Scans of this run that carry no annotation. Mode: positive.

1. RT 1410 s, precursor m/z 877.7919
# major [over 30%]
577.4487 / 578.5020 / 579.5036 / 603.5225 / 604.4628 / 860.6180
# moderate [10 to 30%]
576.4658 / 580.4328 / 602.4130 / 842.6678

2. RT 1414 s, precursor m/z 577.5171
# major [over 30%]
265.1465
# moderate [10 to 30%]
148.9906 / 239.0298 / 247.1567 / 264.1723 / 313.2315 / 319.2426 / 320.2371 / 321.2224 / 503.3930

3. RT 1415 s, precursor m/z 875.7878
# major [over 30%]
575.4628 / 577.4371 / 601.4485 / 857.6205
# minor [up to 10%]
576.5352 / 578.4486 / 602.4445 / 603.4872 / 839.5876 / 858.4904

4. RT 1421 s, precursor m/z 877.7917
# major [over 30%]
577.3869 / 578.4629 / 579.4728 / 603.5021 / 604.4782 / 860.5690
# moderate [10 to 30%]
576.4227 / 580.4324 / 602.4789 / 842.5768

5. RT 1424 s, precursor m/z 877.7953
# major [over 30%]
577.4553 / 578.4821 / 579.4985 / 602.4429 / 603.4688 / 604.5285 / 860.6053
# moderate [10 to 30%]
576.4714 / 580.5869 / 842.6252

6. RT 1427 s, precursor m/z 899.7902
# major [over 30%]
599.4869 / 600.4759 / 601.4264 / 602.4025 / 881.6385 / 882.6258
# moderate [10 to 30%]
577.4064
# minor [up to 10%]
578.6098 / 603.4323 / 864.6200

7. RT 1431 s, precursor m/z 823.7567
# major [over 30%]
549.2840 / 550.4086 / 552.5376
# moderate [10 to 30%]
523.3190 / 524.4216 / 577.5153 / 578.5861
# minor [up to 10%]
349.2767 / 439.3008 / 510.6526

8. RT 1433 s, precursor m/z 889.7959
# major [over 30%]
576.4436 / 589.5742 / 590.3819 / 592.5270 / 601.4517 / 602.4539 / 872.7500
# moderate [10 to 30%]
591.4044 / 604.5652 / 616.5630

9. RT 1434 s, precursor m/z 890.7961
# major [over 30%]
590.5191 / 591.4674 / 592.3683 / 593.4844 / 602.5610 / 603.6318 / 873.6202
# moderate [10 to 30%]
589.5382 / 605.6584 / 616.5190

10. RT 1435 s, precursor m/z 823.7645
# major [over 30%]
524.5083 / 549.4243 / 550.4434 / 551.4634 / 578.2788
# moderate [10 to 30%]
552.3450 / 577.6462 / 578.7896
# minor [up to 10%]
523.4919 / 806.7887

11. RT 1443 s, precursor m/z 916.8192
# major [over 30%]
602.5054 / 616.5510 / 617.5012 / 618.5181 / 619.5719 / 899.7038
# moderate [10 to 30%]
600.4832 / 601.3904 / 603.6044 / 898.7426

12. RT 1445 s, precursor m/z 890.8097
# major [over 30%]
590.3727 / 591.4211 / 593.6365 / 602.3704 / 603.5704 / 616.5444 / 617.5942 / 873.6117
# moderate [10 to 30%]
592.5117 / 855.9727

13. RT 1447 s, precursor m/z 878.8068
# major [over 30%]
577.4478 / 578.4925 / 579.4890 / 604.5163 / 605.5281 / 861.5516
# moderate [10 to 30%]
603.4720
# minor [up to 10%]
576.4769 / 580.4530 / 860.6771

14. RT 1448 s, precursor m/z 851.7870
# major [over 30%]
551.4452 / 577.4482 / 578.4539
# moderate [10 to 30%]
552.4485 / 576.5114
# minor [up to 10%]
553.4540 / 575.4683 / 579.4726 / 833.4369 / 834.5356

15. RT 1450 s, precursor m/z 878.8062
# major [over 30%]
577.4884 / 578.4843 / 603.4907 / 604.4745
# moderate [10 to 30%]
579.4489 / 860.5814
# minor [up to 10%]
575.4922 / 576.5159 / 580.4891 / 605.4916

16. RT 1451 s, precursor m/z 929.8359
# major [over 30%]
602.3846 / 629.5150 / 630.4962 / 632.5211 / 912.6180
# moderate [10 to 30%]
601.4646 / 631.5112 / 894.6676
# minor [up to 10%]
600.4832 / 604.5073

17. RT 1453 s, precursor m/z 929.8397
# major [over 30%]
602.4837 / 629.5568 / 630.4886 / 632.4993 / 912.6689
# moderate [10 to 30%]
601.4851 / 631.5844 / 894.5432
# minor [up to 10%]
604.4675 / 911.7817

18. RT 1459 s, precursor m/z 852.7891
# major [over 30%]
553.4645 / 578.4591 / 579.4659
# moderate [10 to 30%]
552.3900 / 577.4406
# minor [up to 10%]
549.2856 / 551.4711 / 835.3032

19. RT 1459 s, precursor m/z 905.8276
# major [over 30%]
603.5588 / 604.5053 / 605.4888 / 606.5173 / 888.6066
# minor [up to 10%]
607.5695 / 608.4010 / 623.5399 / 631.3997 / 632.5637

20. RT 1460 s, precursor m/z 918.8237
# major [over 30%]
901.4827
# moderate [10 to 30%]
573.6771 / 637.6345 / 663.4967
# minor [up to 10%]
614.5007 / 817.6364

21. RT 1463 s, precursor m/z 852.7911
# major [over 30%]
552.3943 / 577.5144 / 578.4982 / 579.4794
# moderate [10 to 30%]
551.4390 / 553.4534
# minor [up to 10%]
550.5444 / 834.3837 / 835.1461 / 835.6723

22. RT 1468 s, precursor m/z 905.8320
# major [over 30%]
603.4387 / 604.5344 / 605.4899 / 606.5075 / 888.5834
# moderate [10 to 30%]
602.2362 / 607.6005
# minor [up to 10%]
608.5715 / 623.6372 / 631.4685

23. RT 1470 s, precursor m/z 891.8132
# major [over 30%]
591.5530 / 592.5093
# moderate [10 to 30%]
575.5913 / 576.5135 / 587.9608 / 594.5237 / 603.5344 / 604.5398 / 618.4752 / 874.4775

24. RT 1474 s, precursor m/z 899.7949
# major [over 30%]
602.4200 / 882.6223
# moderate [10 to 30%]
599.4576 / 600.5499 / 601.4529 / 881.6839
# minor [up to 10%]
577.5102 / 578.4115 / 604.5151 / 864.5539

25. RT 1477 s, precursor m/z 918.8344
# major [over 30%]
602.5042 / 603.5490 / 604.4887 / 605.5334 / 618.5368 / 619.5151 / 901.6006
# moderate [10 to 30%]
617.5131 / 621.3555 / 883.5942

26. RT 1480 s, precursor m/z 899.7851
# major [over 30%]
599.4694 / 600.4882 / 601.4681 / 602.4749 / 881.6996 / 882.6154
# minor [up to 10%]
577.4109 / 578.5752 / 603.5138 / 864.7234

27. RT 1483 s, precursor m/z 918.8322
# major [over 30%]
602.4468 / 603.4508 / 618.4651 / 619.4874 / 620.4338 / 621.4557 / 901.5956
# moderate [10 to 30%]
604.4468 / 617.5998 / 645.3847

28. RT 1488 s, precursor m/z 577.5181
# major [over 30%]
239.0464 / 265.2090
# moderate [10 to 30%]
135.1017 / 149.0876 / 151.1145 / 247.2421 / 313.2185 / 321.2168 / 503.3925
# minor [up to 10%]
162.9465

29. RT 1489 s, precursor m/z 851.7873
# major [over 30%]
551.4399 / 577.4650 / 578.4536
# moderate [10 to 30%]
552.4240
# minor [up to 10%]
550.4669 / 576.5106 / 579.5018 / 833.5701 / 834.5321

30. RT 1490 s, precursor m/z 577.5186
# major [over 30%]
265.1532
# moderate [10 to 30%]
134.9506 / 148.9631 / 239.0309 / 247.1914 / 313.2311 / 321.2763 / 503.3372
# minor [up to 10%]
150.9075 / 165.0277

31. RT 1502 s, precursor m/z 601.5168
# major [over 30%]
263.1559 / 265.1755 / 319.1946 / 339.2383
# moderate [10 to 30%]
162.9962 / 245.1699 / 247.1441 / 337.1783 / 527.4469 / 545.4869

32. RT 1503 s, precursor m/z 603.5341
# major [over 30%]
265.1626
# moderate [10 to 30%]
149.0310 / 247.2730 / 319.2188 / 321.2285 / 339.2541 / 529.4226
# minor [up to 10%]
163.0370 / 176.9781 / 263.0801

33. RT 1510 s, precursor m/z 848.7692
# major [over 30%]
551.5712 / 575.4844
# moderate [10 to 30%]
549.2585 / 577.5284
# minor [up to 10%]
263.3076 / 547.7447 / 576.5195 / 603.3301 / 831.4301 / 831.9513

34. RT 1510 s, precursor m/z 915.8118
# major [over 30%]
601.4817 / 602.4944 / 603.5670 / 615.5467 / 616.5074 / 618.4921 / 897.8130 / 898.6993
# moderate [10 to 30%]
600.7178 / 632.6199

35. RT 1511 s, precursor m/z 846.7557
# major [over 30%]
549.4395 / 573.3939 / 575.4568 / 829.4627
# moderate [10 to 30%]
547.3975 / 601.4807 / 811.5303 / 830.0073
# minor [up to 10%]
551.4148 / 577.5486

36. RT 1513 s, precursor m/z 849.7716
# major [over 30%]
552.4293 / 575.4937 / 576.4548
# moderate [10 to 30%]
549.4477 / 550.4697 / 551.4545 / 578.5497 / 832.5089
# minor [up to 10%]
577.4193 / 603.3033

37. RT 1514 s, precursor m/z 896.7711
# major [over 30%]
599.4617 / 879.5590
# moderate [10 to 30%]
575.4256 / 597.4186 / 601.4767
# minor [up to 10%]
551.4728 / 577.5256 / 623.4303 / 861.6262 / 878.6168

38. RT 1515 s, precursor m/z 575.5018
# major [over 30%]
263.1408 / 313.2073 / 319.2036
# moderate [10 to 30%]
148.9704 / 161.1072 / 163.0474 / 239.0525 / 245.1101 / 265.1667 / 501.4240

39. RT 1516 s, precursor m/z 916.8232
# major [over 30%]
601.5690 / 603.5580 / 617.5613 / 619.5554 / 899.6414
# moderate [10 to 30%]
589.4508 / 615.5772 / 881.6458
# minor [up to 10%]
575.5089 / 643.5412

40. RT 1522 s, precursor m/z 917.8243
# major [over 30%]
602.4370 / 604.6467 / 617.5343 / 618.4879 / 619.4427 / 620.4778 / 900.7286
# moderate [10 to 30%]
601.4565 / 603.5605 / 630.5369

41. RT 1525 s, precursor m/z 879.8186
# major [over 30%]
577.4644 / 578.4648 / 579.4920 / 605.4888
# moderate [10 to 30%]
580.4723 / 604.4545 / 606.5055 / 861.6490
# minor [up to 10%]
551.4848 / 603.5253

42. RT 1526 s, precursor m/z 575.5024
# major [over 30%]
245.1061 / 263.1343 / 313.2300 / 319.1811
# moderate [10 to 30%]
134.9832 / 149.0108 / 162.9997 / 175.0087 / 239.1200 / 501.4383

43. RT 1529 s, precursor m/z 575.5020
# major [over 30%]
263.1359 / 313.2582 / 319.2002 / 501.4186
# moderate [10 to 30%]
135.0306 / 148.9810 / 163.0033 / 175.0078 / 238.9478 / 245.1061

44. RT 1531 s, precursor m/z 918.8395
# major [over 30%]
603.4534 / 619.4897 / 621.4022 / 901.5346
# moderate [10 to 30%]
573.4625 / 575.5272 / 605.4791 / 617.4609 / 631.5264 / 645.5188

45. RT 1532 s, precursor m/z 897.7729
# major [over 30%]
599.4362 / 879.6387 / 880.6144
# moderate [10 to 30%]
575.4193 / 576.4482 / 597.4623 / 600.5168
# minor [up to 10%]
598.4890 / 601.4721 / 602.4412

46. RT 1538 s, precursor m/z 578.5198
# major [over 30%]
238.9830 / 265.1612
# moderate [10 to 30%]
134.9988 / 149.0061 / 247.1516 / 266.1805 / 313.2331 / 321.2333 / 503.3955
# minor [up to 10%]
151.0305

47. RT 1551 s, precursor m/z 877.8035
# major [over 30%]
577.4464 / 603.4902
# moderate [10 to 30%]
575.4290 / 578.4612 / 604.4808 / 859.6163
# minor [up to 10%]
576.4888 / 579.4972 / 602.5007 / 860.6178

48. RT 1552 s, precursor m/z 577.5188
# major [over 30%]
265.1539
# moderate [10 to 30%]
134.9939 / 148.9762 / 239.0165 / 247.1915 / 313.2114 / 321.2427 / 503.5117
# minor [up to 10%]
163.0082 / 320.2059

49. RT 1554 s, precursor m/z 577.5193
# major [over 30%]
239.0046 / 265.1808
# moderate [10 to 30%]
135.0727 / 149.0008 / 247.1507 / 313.2351 / 321.3443 / 503.4246
# minor [up to 10%]
137.0128 / 320.2646

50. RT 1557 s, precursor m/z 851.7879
# major [over 30%]
551.4477 / 577.4617 / 578.4655
# moderate [10 to 30%]
552.4385
# minor [up to 10%]
549.4589 / 553.5975 / 576.4675 / 579.5154 / 833.5587 / 834.6565

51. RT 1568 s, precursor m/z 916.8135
# major [over 30%]
601.4538 / 603.5575 / 617.4677 / 619.5060 / 899.6580
# moderate [10 to 30%]
881.8039 / 898.6595
# minor [up to 10%]
604.3920 / 632.5699 / 643.4500

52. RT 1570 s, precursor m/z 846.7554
# major [over 30%]
549.4546 / 573.4587 / 575.4473 / 829.4635
# moderate [10 to 30%]
547.4073 / 601.4940
# minor [up to 10%]
551.3900 / 577.4890 / 811.4272 / 812.0724

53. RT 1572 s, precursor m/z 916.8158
# major [over 30%]
601.4362 / 603.5065 / 617.4679 / 619.5620 / 899.6329
# moderate [10 to 30%]
575.3378 / 602.3489 / 631.6644 / 660.6968 / 898.6349

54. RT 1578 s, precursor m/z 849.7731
# major [over 30%]
552.4421 / 575.4966 / 576.4445
# moderate [10 to 30%]
549.4347 / 550.4518 / 551.4276 / 578.5016 / 832.5269
# minor [up to 10%]
577.4365 / 604.4612

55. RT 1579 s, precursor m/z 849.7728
# major [over 30%]
551.4899 / 552.4553 / 575.4713 / 576.4462
# moderate [10 to 30%]
549.4507 / 550.4495 / 577.4712 / 578.4716 / 832.5245
# minor [up to 10%]
831.5406

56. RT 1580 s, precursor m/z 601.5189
# major [over 30%]
263.1393 / 265.1565 / 319.2016 / 339.2170 / 527.4599
# moderate [10 to 30%]
149.0112 / 162.9958 / 245.1498 / 247.1489 / 337.2600

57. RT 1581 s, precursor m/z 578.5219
# major [over 30%]
265.1431 / 266.1607
# moderate [10 to 30%]
134.9752 / 148.9950 / 239.0477 / 247.1407 / 313.1633 / 321.2209 / 503.3641
# minor [up to 10%]
248.1061

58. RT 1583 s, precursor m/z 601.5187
# major [over 30%]
245.1402 / 263.1405 / 265.1571 / 319.1987 / 339.2359
# moderate [10 to 30%]
162.9919 / 247.2699 / 337.2060 / 527.4221 / 545.4285

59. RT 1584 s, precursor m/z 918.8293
# major [over 30%]
573.3737 / 603.4644 / 619.5728 / 621.4068 / 901.5532
# moderate [10 to 30%]
575.4816 / 597.5726 / 617.6002 / 618.3840 / 645.3761

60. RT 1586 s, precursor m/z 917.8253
# major [over 30%]
601.5574 / 602.4780 / 604.5269 / 617.4023 / 618.5095 / 900.6072
# moderate [10 to 30%]
577.5440 / 603.4860 / 619.4966 / 620.3894

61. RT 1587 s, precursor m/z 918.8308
# major [over 30%]
573.4172 / 603.5115 / 619.5201 / 901.6056
# moderate [10 to 30%]
597.4808 / 599.5301 / 605.6468 / 617.6214 / 621.5891 / 645.4408

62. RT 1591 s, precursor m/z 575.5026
# major [over 30%]
245.1174 / 263.1298 / 313.1855 / 319.1828
# moderate [10 to 30%]
148.9856 / 162.9869 / 175.0385 / 239.0287 / 265.1246 / 501.4324

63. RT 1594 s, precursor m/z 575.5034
# major [over 30%]
245.1298 / 263.1557 / 313.1912 / 319.2061
# moderate [10 to 30%]
149.0302 / 161.0418 / 162.9973 / 175.0392 / 239.0343 / 501.4496

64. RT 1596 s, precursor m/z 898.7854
# major [over 30%]
599.5860 / 601.3544 / 881.5864
# minor [up to 10%]
575.4758 / 577.3700 / 603.4984 / 625.6741 / 797.4871 / 863.8193 / 880.6517

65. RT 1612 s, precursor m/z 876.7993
# major [over 30%]
575.4794 / 576.4897 / 577.4650 / 578.4636 / 601.4438 / 602.4604 / 603.4229 / 858.5934
# moderate [10 to 30%]
859.5456
# minor [up to 10%]
604.4664

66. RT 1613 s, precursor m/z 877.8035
# major [over 30%]
577.4536 / 603.4731
# moderate [10 to 30%]
575.4722 / 578.4584 / 579.4702 / 604.4477 / 859.6015
# minor [up to 10%]
576.5399 / 602.5062 / 860.6255

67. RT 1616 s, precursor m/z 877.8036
# major [over 30%]
577.4758 / 603.4657
# moderate [10 to 30%]
578.4698 / 579.4667 / 602.4770 / 604.5229 / 859.6119
# minor [up to 10%]
575.4655 / 576.5279 / 860.5655

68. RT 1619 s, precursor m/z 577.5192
# major [over 30%]
247.1615 / 265.1747
# moderate [10 to 30%]
135.0169 / 149.0086 / 239.0547 / 313.1621 / 320.2039 / 321.2160 / 503.4166
# minor [up to 10%]
319.1838

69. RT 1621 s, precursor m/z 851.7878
# major [over 30%]
551.4482 / 577.4203
# moderate [10 to 30%]
578.4796
# minor [up to 10%]
549.4562 / 552.4884 / 553.4803 / 575.4749 / 576.4871 / 579.4540 / 833.5150

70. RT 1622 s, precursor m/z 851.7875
# major [over 30%]
551.4896 / 577.4338
# moderate [10 to 30%]
552.4498 / 578.4537
# minor [up to 10%]
549.4221 / 553.4719 / 575.4226 / 576.4559 / 579.5454 / 833.5002

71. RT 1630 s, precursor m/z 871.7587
# major [over 30%]
854.5653
# moderate [10 to 30%]
574.3173 / 600.5667 / 602.4982
# minor [up to 10%]
571.9707 / 573.3439 / 575.5893 / 598.6790 / 599.4388 / 836.7610

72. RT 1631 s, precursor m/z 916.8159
# major [over 30%]
601.4454 / 603.4475 / 617.4499 / 619.5066 / 899.7416
# moderate [10 to 30%]
575.4423 / 589.5774 / 881.8063
# minor [up to 10%]
616.4796 / 898.9308

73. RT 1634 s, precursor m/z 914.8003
# major [over 30%]
601.4224 / 615.4532 / 617.4443 / 897.6311
# minor [up to 10%]
599.5024 / 616.4932 / 629.6731 / 879.0923 / 879.5941 / 896.7223

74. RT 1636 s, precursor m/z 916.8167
# major [over 30%]
601.4011 / 603.5115 / 617.4832 / 619.4454 / 899.7223
# moderate [10 to 30%]
589.5476
# minor [up to 10%]
576.4134 / 616.5551 / 870.5767 / 881.7068

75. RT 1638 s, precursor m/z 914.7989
# major [over 30%]
601.4438 / 615.4790 / 617.4933 / 897.5745
# moderate [10 to 30%]
599.5291 / 879.7647
# minor [up to 10%]
602.6926 / 603.6534 / 619.5607 / 629.6014

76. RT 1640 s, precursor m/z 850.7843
# major [over 30%]
551.4843 / 577.4300
# moderate [10 to 30%]
576.5161
# minor [up to 10%]
550.5581 / 552.4504 / 553.4694 / 575.5491 / 578.4872 / 579.4732 / 833.4923

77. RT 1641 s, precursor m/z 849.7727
# major [over 30%]
552.4303 / 575.4772 / 576.4442
# moderate [10 to 30%]
550.4899 / 551.4301 / 578.4808
# minor [up to 10%]
549.4391 / 577.4902 / 604.3802 / 832.3527

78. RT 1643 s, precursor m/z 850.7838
# major [over 30%]
551.4341 / 577.4374
# moderate [10 to 30%]
576.4980
# minor [up to 10%]
549.4552 / 552.4166 / 553.4474 / 575.4546 / 578.5234 / 579.4053 / 833.5042

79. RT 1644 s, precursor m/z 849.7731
# major [over 30%]
552.4544 / 575.3853 / 576.4135
# moderate [10 to 30%]
549.4410 / 550.4575 / 551.5018 / 577.4792 / 578.4388
# minor [up to 10%]
604.5493 / 832.5243

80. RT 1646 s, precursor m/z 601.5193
# major [over 30%]
263.1242 / 265.1682 / 319.1698 / 339.2154 / 527.4230
# moderate [10 to 30%]
162.9981 / 245.1396 / 247.1655 / 337.2019 / 545.4321

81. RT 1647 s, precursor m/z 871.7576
# major [over 30%]
854.5682
# moderate [10 to 30%]
574.4646 / 598.3885 / 600.4600 / 601.5424 / 614.6842
# minor [up to 10%]
575.5657 / 576.3599 / 597.3851 / 602.1547

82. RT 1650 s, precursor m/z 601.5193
# major [over 30%]
263.1183 / 265.1789 / 319.1993 / 339.2372 / 527.4171
# moderate [10 to 30%]
148.9922 / 163.0363 / 245.1548 / 321.2479 / 337.2235

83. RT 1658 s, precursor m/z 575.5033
# major [over 30%]
245.1396 / 263.1393 / 313.2041 / 319.1963 / 501.4171
# moderate [10 to 30%]
149.0159 / 163.1303 / 175.0257 / 239.0038 / 265.1754

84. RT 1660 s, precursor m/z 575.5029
# major [over 30%]
263.1303 / 313.2100 / 319.2140
# moderate [10 to 30%]
149.0495 / 163.0408 / 175.1145 / 239.0176 / 245.1459 / 265.1637 / 501.4558

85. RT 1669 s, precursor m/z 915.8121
# major [over 30%]
575.5097 / 602.5807 / 616.4891 / 618.5146 / 898.6677
# moderate [10 to 30%]
577.5004 / 601.6182 / 615.5441 / 617.5970 / 869.6227

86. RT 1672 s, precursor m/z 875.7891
# major [over 30%]
575.4412 / 577.4477 / 601.4422 / 602.4790 / 857.6623
# moderate [10 to 30%]
576.5091 / 578.4250 / 858.6702
# minor [up to 10%]
603.4817 / 839.6218

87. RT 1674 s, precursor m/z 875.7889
# major [over 30%]
575.4618 / 577.4809 / 601.4653 / 602.4496 / 857.6175
# moderate [10 to 30%]
576.5010 / 578.4410 / 858.6836
# minor [up to 10%]
603.4831 / 839.6263

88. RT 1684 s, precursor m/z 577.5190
# major [over 30%]
239.0194 / 265.1809
# moderate [10 to 30%]
134.9910 / 149.0130 / 247.1813 / 263.1882 / 313.2199 / 320.1659 / 321.1978 / 503.4030

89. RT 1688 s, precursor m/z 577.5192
# major [over 30%]
239.0598 / 247.1666 / 265.1860 / 313.2093
# moderate [10 to 30%]
149.0192 / 163.0034 / 264.2064 / 320.2234 / 321.2419 / 503.4264

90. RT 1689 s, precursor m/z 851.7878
# major [over 30%]
551.4720 / 577.4131
# moderate [10 to 30%]
552.4257 / 576.5272 / 578.4272
# minor [up to 10%]
553.4672 / 575.4888 / 579.4672 / 595.4141 / 833.5034

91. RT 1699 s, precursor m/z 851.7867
# major [over 30%]
551.4215 / 577.4294
# moderate [10 to 30%]
576.5287 / 578.4391
# minor [up to 10%]
552.4507 / 553.4628 / 575.5023 / 579.4590 / 595.4019 / 833.4980

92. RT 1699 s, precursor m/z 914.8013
# major [over 30%]
601.4581 / 615.5395 / 617.5674 / 897.6334
# moderate [10 to 30%]
599.6033 / 629.6125 / 879.8560 / 896.9595
# minor [up to 10%]
619.4405 / 896.4554

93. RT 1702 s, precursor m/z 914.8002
# major [over 30%]
601.4431 / 615.4415 / 617.5850 / 897.6785
# moderate [10 to 30%]
599.4825 / 658.4522
# minor [up to 10%]
602.5568 / 629.6958 / 631.5943 / 868.4872

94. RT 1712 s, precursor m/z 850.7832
# major [over 30%]
551.4559 / 577.4257
# moderate [10 to 30%]
576.4673
# minor [up to 10%]
550.4973 / 552.4116 / 553.4224 / 575.5311 / 578.3750 / 579.4095 / 833.4547

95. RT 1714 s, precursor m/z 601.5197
# major [over 30%]
245.2599 / 263.1601 / 265.1708 / 319.2007 / 339.2456 / 527.3806
# moderate [10 to 30%]
148.9961 / 162.9973 / 247.2078 / 337.1848

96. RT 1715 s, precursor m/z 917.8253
# major [over 30%]
577.4056 / 602.6195 / 604.5682 / 617.5178 / 618.5895 / 620.5062 / 900.6953
# moderate [10 to 30%]
601.5026 / 619.6668 / 871.6055

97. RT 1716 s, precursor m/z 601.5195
# major [over 30%]
263.1716 / 265.1820 / 319.1992 / 339.2184 / 527.3722
# moderate [10 to 30%]
149.0203 / 163.0010 / 245.1081 / 321.1919 / 545.4631

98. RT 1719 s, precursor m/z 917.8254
# major [over 30%]
577.4546 / 601.4371 / 602.5563 / 617.4537 / 618.5546 / 620.5245 / 871.7156 / 900.6301
# moderate [10 to 30%]
619.8818 / 661.6966

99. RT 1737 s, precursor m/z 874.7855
# major [over 30%]
575.4375 / 577.4763 / 600.5229 / 601.4443 / 856.6022 / 857.6230
# moderate [10 to 30%]
574.5085 / 576.4698 / 599.4857 / 839.5513

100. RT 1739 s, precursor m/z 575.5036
# major [over 30%]
263.1305 / 313.1549 / 319.1656
# moderate [10 to 30%]
149.0110 / 163.0065 / 237.1137 / 239.0654 / 245.2544 / 265.1931 / 501.4106

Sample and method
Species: Mus musculus
MS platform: LTQ-FT Thermo Scientific
Sample: treatment: fasted, normal chow diet; genotype: wild type; material: hepatocyte lipid droplets; method: phospholipid positive mode LC-MS, FT-ICR
Data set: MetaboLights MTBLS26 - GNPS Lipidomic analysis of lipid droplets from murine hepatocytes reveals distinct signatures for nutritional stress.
